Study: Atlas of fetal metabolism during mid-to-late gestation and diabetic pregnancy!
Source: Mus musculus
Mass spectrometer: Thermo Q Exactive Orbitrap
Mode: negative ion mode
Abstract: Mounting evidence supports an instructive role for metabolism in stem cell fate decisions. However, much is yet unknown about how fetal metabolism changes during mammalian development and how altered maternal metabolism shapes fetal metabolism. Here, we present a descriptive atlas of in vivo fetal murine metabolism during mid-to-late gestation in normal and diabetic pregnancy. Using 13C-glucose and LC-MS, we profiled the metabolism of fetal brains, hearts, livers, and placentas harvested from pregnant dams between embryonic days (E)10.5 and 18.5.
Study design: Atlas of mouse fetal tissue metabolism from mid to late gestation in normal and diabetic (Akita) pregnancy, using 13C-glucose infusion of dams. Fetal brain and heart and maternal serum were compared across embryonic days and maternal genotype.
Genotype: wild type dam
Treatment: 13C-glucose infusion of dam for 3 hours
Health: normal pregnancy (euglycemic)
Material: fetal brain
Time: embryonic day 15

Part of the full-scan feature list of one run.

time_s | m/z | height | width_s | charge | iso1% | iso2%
89 | 121.5713 | 6.6e4 | 14 | - | - | -
89 | 87.8366 | 5.6e4 | 14 | - | - | -
89 | 85.1695 | 5.4e4 | 14 | - | - | -
89 | 167.0515 | 5.2e4 | 20 | - | - | -
89 | 96.2848 | 5.0e4 | 14 | - | - | -
92 | 227.2920 | 2.1e5 | 17 | - | - | -
92 | 305.2459 | 1.9e5 | 20 | - | - | -
92 | 311.2931 | 1.8e5 | 23 | - | - | -
92 | 91.1754 | 1.8e5 | 17 | - | - | -
92 | 358.2393 | 1.6e5 | 20 | - | - | -
92 | 267.0903 | 1.5e5 | 20 | - | - | -
92 | 336.3247 | 1.4e5 | 26 | - | - | -
92 | 88.1723 | 1.4e5 | 31 | - | - | -
92 | 331.2618 | 1.2e5 | 23 | - | - | -
92 | 227.2471 | 1.2e5 | 17 | - | - | -
92 | 90.9514 | 1.0e5 | 34 | - | - | -
92 | 91.2869 | 7.8e4 | 37 | - | - | -
92 | 90.9501 | 6.7e4 | 23 | - | - | -
92 | 804.5699 | 6.5e4 | 37 | - | - | -
92 | 250.1426 | 6.2e4 | 32 | - | - | -
92 | 269.0877 | 5.5e4 | 20 | - | - | -
94 | 271.2257 | 2.2e5 | 17 | - | - | -
94 | 326.2672 | 2.2e5 | 26 | - | - | -
94 | 814.5176 | 1.9e5 | 29 | 1 | 57 | -
94 | 400.3033 | 1.7e5 | 26 | - | - | -
94 | 299.2567 | 1.5e5 | 23 | - | - | -
94 | 298.2361 | 1.5e5 | 26 | - | - | -
94 | 270.2057 | 1.2e5 | 14 | - | - | -
94 | 463.1615 | 1.2e5 | 17 | - | - | -
94 | 182.9868 | 1.1e5 | 59 | - | - | -
94 | 182.9344 | 1.0e5 | 59 | - | - | -
94 | 267.2310 | 9.7e4 | 20 | - | - | -
94 | 88.0593 | 9.1e4 | 34 | - | - | -
94 | 341.1758 | 9.1e4 | 20 | - | - | -
94 | 88.1709 | 7.8e4 | 20 | - | - | -
94 | 70.8155 | 7.5e4 | 26 | - | - | -
94 | 778.5538 | 7.2e4 | 43 | - | - | -
94 | 295.1216 | 7.1e4 | 14 | - | - | -
94 | 806.5851 | 6.4e4 | 40 | - | - | -
94 | 291.1219 | 6.3e4 | 28 | - | - | -
94 | 311.2206 | 6.1e4 | 26 | - | - | -
97 | 329.2664 | 2.1e5 | 23 | - | - | -
97 | 244.1354 | 2.1e5 | 14 | - | - | -
97 | 401.2875 | 1.9e5 | 23 | - | - | -
97 | 269.1375 | 1.8e5 | 20 | - | - | -
97 | 265.1059 | 1.7e5 | 23 | - | - | -
97 | 341.2776 | 1.5e5 | 26 | - | - | -
97 | 356.2778 | 1.2e5 | 11 | - | - | -
97 | 508.4687 | 1.2e5 | 11 | - | - | -
97 | 313.0765 | 1.2e5 | 17 | - | - | -
97 | 315.2154 | 1.2e5 | 14 | - | - | -
97 | 197.1523 | 1.0e5 | 17 | - | - | -
97 | 323.2677 | 9.0e4 | 17 | - | - | -
97 | 307.2733 | 8.5e4 | 20 | - | - | -
97 | 321.1714 | 7.9e4 | 23 | - | - | -
97 | 85.1700 | 7.5e4 | 26 | - | - | -
97 | 283.2273 | 7.3e4 | 20 | - | - | -
97 | 346.1741 | 7.3e4 | 14 | - | - | -
97 | 341.2675 | 6.9e4 | 20 | - | - | -
100 | 341.2413 | 1.9e5 | 20 | - | - | -
100 | 385.1628 | 1.9e5 | 20 | - | - | -
100 | 283.3168 | 1.7e5 | 31 | - | - | -
100 | 253.1425 | 1.7e5 | 11 | - | - | -
100 | 290.2104 | 1.7e5 | 14 | - | - | -
100 | 524.2947 | 1.7e5 | 17 | - | - | -
100 | 210.1477 | 1.6e5 | 17 | - | - | -
100 | 227.2180 | 1.5e5 | 20 | - | - | -
100 | 346.2124 | 1.4e5 | 14 | - | - | -
100 | 278.2624 | 1.1e5 | 23 | - | - | -
100 | 139.1106 | 1.0e5 | 14 | - | - | -
100 | 462.2958 | 1.0e5 | 17 | - | - | -
100 | 348.2283 | 9.9e4 | 17 | - | - | -
100 | 99.0795 | 9.0e4 | 20 | - | - | -
100 | 227.1543 | 9.0e4 | 11 | - | - | -
100 | 285.2046 | 8.5e4 | 20 | - | - | -
100 | 838.5168 | 8.4e4 | 26 | - | - | -
100 | 208.1322 | 7.6e4 | 23 | - | - | -
100 | 776.5411 | 6.0e4 | 32 | - | - | -
103 | 198.1841 | 1.7e5 | 14 | - | - | -
103 | 599.3156 | 1.7e5 | 28 | - | - | -
103 | 270.1144 | 1.3e5 | 11 | - | - | -
103 | 604.3209 | 1.3e5 | 17 | - | - | -
103 | 211.1317 | 1.1e5 | 26 | - | - | -
103 | 213.1473 | 8.7e4 | 11 | - | - | -
103 | 182.9902 | 8.6e4 | 41 | - | - | -
103 | 789.5079 | 8.2e4 | 17 | - | - | -
103 | 464.3108 | 8.2e4 | 23 | - | - | -
103 | 199.1320 | 7.8e4 | 32 | - | - | -
103 | 201.1222 | 7.0e4 | 26 | - | - | -
103 | 244.1168 | 6.2e4 | 35 | - | - | -
106 | 478.2896 | 1.8e5 | 23 | - | - | -
106 | 720.8911 | 1.7e5 | 26 | 2 | 67 | -
106 | 324.2153 | 1.7e5 | 20 | - | - | -
106 | 409.2326 | 1.6e5 | 23 | - | - | -
106 | 185.1159 | 1.2e5 | 29 | - | - | -
106 | 465.1404 | 1.1e5 | 17 | - | - | -
106 | 91.2423 | 1.1e5 | 28 | - | - | -
106 | 330.2623 | 1.0e5 | 11 | - | - | -
106 | 280.1340 | 1.0e5 | 37 | - | - | -
106 | 255.2047 | 8.8e4 | 28 | - | - | -
106 | 287.2206 | 8.4e4 | 11 | - | - | -
106 | 323.2313 | 8.3e4 | 17 | - | - | -
106 | 196.1320 | 7.1e4 | 14 | - | - | -
106 | 240.1584 | 6.6e4 | 14 | - | - | -
106 | 714.5013 | 6.3e4 | 20 | - | - | -
106 | 239.1269 | 5.8e4 | 20 | - | - | -
109 | 280.2183 | 2.0e5 | 26 | - | - | -
109 | 307.2095 | 1.6e5 | 14 | - | - | -
109 | 242.1741 | 1.6e5 | 11 | - | - | -
109 | 554.3042 | 1.5e5 | 20 | - | - | -
109 | 184.1321 | 1.4e5 | 17 | - | - | -
109 | 141.0899 | 1.2e5 | 17 | - | - | -
109 | 227.1592 | 1.1e5 | 23 | - | - | -
109 | 255.1834 | 1.1e5 | 17 | - | - | -
109 | 257.1373 | 9.5e4 | 14 | - | - | -
109 | 246.0784 | 8.5e4 | 17 | - | - | -
109 | 344.2411 | 8.4e4 | 20 | - | - | -
109 | 763.5543 | 8.2e4 | 32 | - | - | -
109 | 99.0431 | 5.5e4 | 29 | - | - | -
112 | 232.0669 | 1.8e5 | 11 | - | - | -
112 | 528.2890 | 1.5e5 | 17 | - | - | -
112 | 173.1161 | 1.4e5 | 20 | - | - | -
112 | 201.1109 | 1.3e5 | 17 | - | - | -
112 | 345.2041 | 1.2e5 | 14 | - | - | -
112 | 187.1316 | 1.1e5 | 20 | - | - | -
112 | 431.1313 | 1.1e5 | 17 | - | - | -
112 | 145.1211 | 9.6e4 | 29 | - | - | -
112 | 283.2086 | 8.2e4 | 14 | - | - | -
112 | 156.1007 | 7.2e4 | 26 | - | - | -
112 | 224.1271 | 6.4e4 | 20 | - | - | -
114 | 171.1004 | 1.8e5 | 26 | - | - | -
114 | 917.4696 | 1.6e5 | 17 | 2 | 101 | -
114 | 903.4555 | 1.6e5 | 14 | 2 | 147 | -
114 | 313.1168 | 1.1e5 | 11 | - | - | -
114 | 145.0848 | 9.8e4 | 11 | - | - | -
114 | 222.0420 | 7.5e4 | 15 | - | - | -
114 | 213.1110 | 7.0e4 | 23 | - | - | -
114 | 89.0408 | 4.1e4 | 45 | - | - | -
117 | 183.1004 | 2.2e5 | 11 | - | - | -
117 | 157.0847 | 1.7e5 | 17 | - | - | -
117 | 189.1109 | 1.6e5 | 14 | - | - | -
117 | 213.1585 | 1.5e5 | 11 | - | - | -
117 | 214.1426 | 1.1e5 | 15 | - | - | -
117 | 187.0953 | 9.6e4 | 23 | - | - | -
117 | 199.0954 | 9.2e4 | 20 | - | - | -
117 | 205.1059 | 8.3e4 | 18 | - | - | -
117 | 185.0795 | 8.3e4 | 57 | - | - | -
117 | 175.0954 | 8.1e4 | 15 | - | - | -
117 | 218.0470 | 7.2e4 | 34 | - | - | -
117 | 127.0743 | 6.2e4 | 43 | - | - | -
117 | 243.1215 | 5.8e4 | 12 | - | - | -
117 | 184.0957 | 5.6e4 | 12 | - | - | -
117 | 216.0855 | 5.2e4 | 24 | - | - | -
117 | 227.0904 | 4.2e4 | 34 | - | - | -
120 | 239.1007 | 2.0e5 | 9 | - | - | -
120 | 159.0640 | 1.7e5 | 12 | - | - | -
120 | 145.0484 | 1.5e5 | 58 | - | - | -
120 | 242.1377 | 1.5e5 | 9 | - | - | -
120 | 158.1164 | 1.5e5 | 9 | - | - | -
120 | 685.4294 | 1.3e5 | 12 | 1 | 40 | -
120 | 173.0796 | 1.3e5 | 21 | - | - | -
120 | 233.1008 | 1.0e5 | 17 | - | - | -
120 | 243.1580 | 9.2e4 | 20 | - | - | -
120 | 169.0848 | 8.9e4 | 23 | - | - | -
120 | 241.1424 | 8.2e4 | 29 | - | - | -
120 | 216.1219 | 6.8e4 | 12 | - | - | -
120 | 152.0694 | 6.3e4 | 15 | - | - | -
120 | 201.0746 | 6.3e4 | 62 | - | - | -
120 | 217.1060 | 5.2e4 | 15 | - | - | -
123 | 140.0695 | 9.9e4 | 47 | - | - | -
123 | 156.0644 | 5.0e4 | 42 | - | - | -
126 | 172.9891 | 1.9e5 | 15 | - | - | -
126 | 191.1006 | 6.7e4 | 31 | - | - | -
126 | 192.0479 | 2.4e4 | 38 | - | - | -
126 | 192.0588 | 2.3e4 | 35 | - | - | -
129 | 214.9859 | 5.6e4 | 19 | - | - | -
129 | 824.5767 | 2.2e4 | 22 | - | - | -
132 | 237.0892 | 1.3e5 | 59 | - | - | -
132 | 665.2960 | 1.0e5 | 16 | 1 | 39 | -
132 | 206.0201 | 9.1e4 | 19 | - | - | -
132 | 242.0048 | 9.0e4 | 19 | - | - | -
132 | 178.0486 | 8.2e4 | 50 | - | - | -
132 | 200.0364 | 5.5e4 | 32 | - | - | -
132 | 125.9998 | 4.0e4 | 22 | - | - | -
132 | 171.1116 | 2.8e4 | 35 | - | - | -
132 | 183.0282 | 2.8e4 | 25 | - | - | -
132 | 185.0431 | 2.6e4 | 63 | - | - | -
136 | 149.0255 | 9.6e4 | 35 | - | - | -
136 | 275.1014 | 3.8e4 | 29 | - | - | -
136 | 210.0783 | 2.7e4 | 258 | - | - | -
136 | 182.9486 | 1.8e4 | 16 | - | - | -
136 | 164.0331 | 1.7e4 | 22 | - | - | -
139 | 121.0127 | 1.9e5 | 19 | - | - | -
139 | 296.0798 | 1.2e5 | 38 | 1 | 17 | -
139 | 121.0364 | 8.7e4 | 12 | - | - | -
139 | 121.0310 | 8.1e4 | 29 | - | - | -
139 | 121.0187 | 7.5e4 | 19 | - | - | -
139 | 182.9699 | 6.8e4 | 85 | - | - | -
139 | 121.0629 | 6.4e4 | 22 | - | - | -
139 | 121.0085 | 4.6e4 | 28 | - | - | -
139 | 139.0048 | 4.1e4 | 91 | - | - | -
139 | 182.9790 | 3.5e4 | 19 | - | - | -
139 | 876.5147 | 2.3e4 | 66 | - | - | -
139 | 127.0379 | 1.9e4 | 69 | - | - | -
142 | 232.1168 | 8.3e4 | 50 | - | - | -
142 | 361.0430 | 4.4e4 | 50 | - | - | -
142 | 77.0376 | 4.3e4 | 31 | - | - | -
142 | 231.1328 | 3.7e4 | 47 | - | - | -
142 | 182.9449 | 3.4e4 | 19 | - | - | -
142 | 184.9877 | 3.0e4 | 22 | - | - | -
142 | 240.1414 | 2.0e4 | 104 | - | - | -
142 | 188.0329 | 1.9e4 | 35 | - | - | -
145 | 121.0416 | 1.8e5 | 19 | - | - | -
145 | 188.9841 | 1.8e5 | 16 | - | - | -
145 | 121.0228 | 1.6e5 | 31 | - | - | -
145 | 121.0237 | 1.4e5 | 31 | - | - | -
145 | 146.0259 | 1.2e5 | 44 | - | - | -
145 | 120.9923 | 5.5e4 | 16 | - | - | -
145 | 121.0332 | 5.4e4 | 31 | - | - | -
145 | 183.0641 | 4.0e4 | 25 | - | - | -
145 | 121.0205 | 3.4e4 | 32 | - | - | -
145 | 127.0492 | 3.2e4 | 38 | - | - | -
148 | 182.9536 | 7.2e4 | 41 | - | - | -
148 | 123.9000 | 6.2e4 | 35 | - | - | -
148 | 411.1851 | 4.7e4 | 32 | 1 | 32 | -
148 | 132.8657 | 2.8e4 | 38 | - | - | -
148 | 261.1475 | 2.2e4 | 258 | - | - | -
148 | 168.0560 | 2.0e4 | 110 | - | - | -
151 | 241.0808 | 2.0e5 | 35 | 1 | 17 | -
151 | 121.0137 | 1.5e5 | 19 | - | - | -
151 | 242.9806 | 1.1e5 | 38 | - | - | -
151 | 130.9290 | 5.9e4 | 32 | - | - | -
151 | 277.0574 | 5.7e4 | 28 | - | - | -
151 | 114.9342 | 3.9e4 | 28 | - | - | -
151 | 727.3673 | 2.5e4 | 28 | - | - | -
151 | 132.9271 | 2.3e4 | 31 | - | - | -
151 | 116.9323 | 2.3e4 | 25 | - | - | -
151 | 479.2109 | 2.0e4 | 19 | - | - | -
155 | 121.0382 | 1.7e5 | 22 | - | - | -
155 | 304.0760 | 5.4e4 | 32 | - | - | -
155 | 257.0756 | 4.6e4 | 79 | - | - | -
155 | 709.0117 | 2.6e4 | 38 | - | - | -
155 | 174.0208 | 2.6e4 | 41 | - | - | -
155 | 276.0526 | 2.2e4 | 35 | - | - | -
155 | 125.8981 | 1.7e4 | 25 | - | - | -
155 | 224.0906 | 1.4e4 | 32 | - | - | -
155 | 285.0706 | 1.3e4 | 13 | - | - | -
158 | 194.0106 | 1.6e5 | 35 | - | - | -
158 | 144.0644 | 6.1e4 | 47 | - | - | -
158 | 210.0055 | 3.8e4 | 28 | - | - | -
158 | 106.0390 | 2.5e4 | 53 | - | - | -
158 | 80.0099 | 1.4e4 | 82 | - | - | -
158 | 229.1424 | 1.3e4 | 34 | - | - | -
161 | 151.0490 | 2.1e5 | 28 | - | - | -
161 | 122.9654 | 6.2e4 | 101 | - | - | -
161 | 138.0538 | 3.6e4 | 50 | - | - | -
161 | 178.0323 | 1.7e4 | 35 | - | - | -
161 | 123.0542 | 1.3e4 | 50 | - | - | -
164 | 206.0444 | 1.2e5 | 133 | - | - | -
164 | 100.0206 | 1.1e5 | 44 | - | - | -
164 | 250.0345 | 1.0e5 | 133 | - | - | -
164 | 116.9575 | 4.7e4 | 313 | - | - | -
164 | 126.0539 | 2.6e4 | 91 | - | - | -
164 | 184.9504 | 2.3e4 | 16 | - | - | -
164 | 312.0086 | 2.2e4 | 79 | - | - | -
164 | 161.0798 | 1.9e4 | 57 | - | - | -
164 | 204.9111 | 1.8e4 | 72 | - | - | -
164 | 175.0591 | 1.6e4 | 69 | - | - | -
164 | 421.1651 | 1.6e4 | 85 | - | - | -
164 | 277.1171 | 1.4e4 | 16 | - | - | -
167 | 177.0205 | 1.6e5 | 31 | - | - | -
167 | 144.0102 | 1.2e5 | 44 | - | - | -
167 | 217.1170 | 4.8e4 | 50 | - | - | -
167 | 151.0048 | 4.2e4 | 34 | - | - | -
167 | 182.8958 | 3.8e4 | 22 | - | - | -
167 | 188.9372 | 3.4e4 | 63 | - | - | -
167 | 187.1064 | 2.9e4 | 63 | - | - | -
167 | 99.0067 | 2.9e4 | 69 | - | - | -
167 | 137.0334 | 2.7e4 | 91 | - | - | -
167 | 199.0159 | 2.6e4 | 19 | - | - | -
167 | 204.0313 | 2.5e4 | 37 | - | - | -
167 | 191.0802 | 2.3e4 | 34 | - | - | -
167 | 220.9340 | 2.3e4 | 88 | - | - | -
167 | 272.0165 | 2.1e4 | 69 | - | - | -
167 | 343.0606 | 1.8e4 | 47 | - | - | -
167 | 158.0258 | 1.8e4 | 31 | - | - | -
167 | 180.0316 | 1.7e4 | 19 | - | - | -
167 | 138.9393 | 1.6e4 | 79 | - | - | -
167 | 228.9297 | 1.5e4 | 12 | - | - | -
167 | 209.0885 | 1.4e4 | 28 | - | - | -
170 | 113.0335 | 1.1e5 | 31 | - | - | -
170 | 192.0313 | 1.1e5 | 41 | - | - | -
170 | 184.9657 | 5.9e4 | 79 | - | - | -
170 | 377.1390 | 4.0e4 | 120 | - | - | -
170 | 290.0270 | 2.9e4 | 88 | - | - | -
170 | 140.9759 | 2.4e4 | 89 | - | - | -
170 | 355.0949 | 2.1e4 | 88 | - | - | -
170 | 160.0956 | 1.8e4 | 47 | - | - | -
170 | 255.0457 | 1.5e4 | 25 | - | - | -
170 | 154.9451 | 1.5e4 | 22 | - | - | -
170 | 266.0084 | 1.5e4 | 66 | - | - | -
170 | 231.0753 | 1.4e4 | 22 | - | - | -
173 | 211.0354 | 2.8e4 | 38 | - | - | -
173 | 284.0866 | 2.3e4 | 41 | - | - | -
173 | 292.1378 | 1.5e4 | 34 | - | - | -
177 | 182.9898 | 8.2e4 | 57 | - | - | -
177 | 121.0386 | 7.7e4 | 19 | - | - | -
177 | 133.9896 | 6.7e4 | 28 | - | - | -
177 | 215.1015 | 3.1e4 | 53 | - | - | -
177 | 184.9336 | 2.4e4 | 72 | - | - | -
177 | 152.0442 | 2.1e4 | 34 | - | - | -
177 | 166.9551 | 2.0e4 | 91 | - | - | -
177 | 186.1478 | 1.9e4 | 38 | - | - | -
177 | 788.5116 | 1.8e4 | 34 | - | - | -
177 | 88.0465 | 1.3e4 | 28 | - | - | -
180 | 243.1328 | 4.3e4 | 91 | - | - | -
180 | 158.0437 | 3.8e4 | 44 | - | - | -
180 | 460.1900 | 3.8e4 | 25 | - | - | -
180 | 138.0174 | 3.5e4 | 154 | - | - | -
180 | 290.0608 | 3.5e4 | 28 | - | - | -
180 | 222.0749 | 3.0e4 | 47 | - | - | -
180 | 390.0944 | 2.6e4 | 19 | - | - | -
180 | 397.1695 | 2.5e4 | 25 | - | - | -
180 | 119.0693 | 2.1e4 | 25 | - | - | -
180 | 195.0415 | 1.8e4 | 28 | - | - | -
180 | 325.1049 | 1.7e4 | 22 | - | - | -
180 | 817.5358 | 1.1e4 | 19 | - | - | -
183 | 227.0650 | 1.2e5 | 34 | 1 | 13 | -
183 | 252.0855 | 8.4e4 | 47 | - | - | -
183 | 704.3876 | 6.5e4 | 22 | 1 | 46 | -
183 | 255.0867 | 4.5e4 | 44 | - | - | -
183 | 263.0418 | 3.1e4 | 22 | - | - | -
183 | 197.9611 | 2.3e4 | 22 | - | - | -
183 | 86.0228 | 1.9e4 | 89 | - | - | -
183 | 103.0496 | 1.7e4 | 51 | - | - | -
183 | 100.0384 | 1.5e4 | 72 | - | - | -
186 | 446.1742 | 1.7e5 | 28 | 1 | 20 | -
186 | 182.9337 | 7.7e4 | 19 | - | - | -
186 | 309.1100 | 5.7e4 | 50 | - | - | -
186 | 259.0122 | 4.1e4 | 47 | - | - | -
186 | 218.1101 | 3.5e4 | 51 | - | - | -
186 | 281.0870 | 3.4e4 | 38 | - | - | -
186 | 162.0660 | 3.0e4 | 82 | - | - | -
186 | 182.9804 | 2.8e4 | 28 | - | - | -
186 | 314.1333 | 2.1e4 | 53 | - | - | -
186 | 476.1845 | 1.8e4 | 19 | - | - | -
186 | 230.1374 | 1.7e4 | 41 | - | - | -
186 | 136.9892 | 1.7e4 | 66 | - | - | -
186 | 261.0416 | 1.5e4 | 35 | - | - | -
186 | 186.0748 | 1.5e4 | 88 | - | - | -
189 | 281.0967 | 2.2e5 | 47 | 1 | 11 | -
189 | 254.0779 | 9.3e4 | 35 | - | - | -
189 | 436.1107 | 6.5e4 | 34 | 1 | 20 | 32
189 | 381.1305 | 4.6e4 | 41 | - | - | -
189 | 149.0446 | 3.9e4 | 38 | - | - | -
189 | 111.0066 | 3.3e4 | 44 | - | - | -
189 | 182.9736 | 3.2e4 | 34 | - | - | -
189 | 310.1133 | 3.1e4 | 41 | - | - | -
189 | 256.0751 | 2.7e4 | 35 | - | - | -
189 | 186.0383 | 1.7e4 | 25 | - | - | -
189 | 184.9672 | 1.5e4 | 72 | - | - | -
189 | 444.1992 | 1.5e4 | 22 | - | - | -
189 | 103.0268 | 1.5e4 | 25 | - | - | -
189 | 395.1459 | 1.3e4 | 25 | - | - | -
192 | 163.0693 | 1.0e5 | 41 | - | - | -
192 | 218.1154 | 3.4e4 | 44 | - | - | -
192 | 218.0804 | 2.8e4 | 44 | - | - | -
192 | 215.0653 | 2.5e4 | 60 | - | - | -
192 | 182.0440 | 2.5e4 | 35 | - | - | -
192 | 244.0976 | 2.1e4 | 54 | - | - | -
192 | 136.0053 | 1.9e4 | 31 | - | - | -
192 | 242.1739 | 1.1e4 | 19 | - | - | -
195 | 163.0160 | 1.0e5 | 31 | - | - | -
195 | 146.0800 | 5.8e4 | 47 | - | - | -
195 | 225.0856 | 1.6e4 | 66 | - | - | -
195 | 407.1432 | 1.4e4 | 28 | - | - | -
195 | 228.9296 | 1.3e4 | 12 | - | - | -
198 | 322.0743 | 1.1e5 | 51 | - | - | -
198 | 218.0903 | 8.2e4 | 54 | - | - | -
198 | 218.0924 | 7.2e4 | 44 | - | - | -
198 | 182.9704 | 6.4e4 | 76 | - | - | -
198 | 456.2314 | 4.8e4 | 41 | 1 | 28 | -
198 | 445.1960 | 4.6e4 | 38 | - | - | -
198 | 321.0779 | 3.8e4 | 41 | - | - | -
198 | 219.0990 | 3.0e4 | 44 | - | - | -
198 | 256.0570 | 2.8e4 | 47 | - | - | -
198 | 276.9294 | 2.8e4 | 101 | - | - | -
198 | 322.1050 | 2.1e4 | 19 | - | - | -
198 | 112.0149 | 1.7e4 | 22 | - | - | -
198 | 71.0480 | 1.6e4 | 41 | - | - | -
198 | 255.0955 | 1.6e4 | 22 | - | - | -
198 | 239.1742 | 1.3e4 | 16 | - | - | -
198 | 197.9557 | 1.3e4 | 69 | - | - | -
198 | 423.1406 | 1.2e4 | 25 | - | - | -
198 | 221.1799 | 1.2e4 | 22 | - | - | -
198 | 422.0328 | 1.2e4 | 16 | - | - | -
198 | 195.0310 | 1.2e4 | 19 | - | - | -
202 | 429.1874 | 1.2e5 | 41 | 1 | 18 | -
202 | 212.0000 | 1.2e5 | 22 | - | - | -
202 | 103.9969 | 8.9e4 | 432 | - | - | -
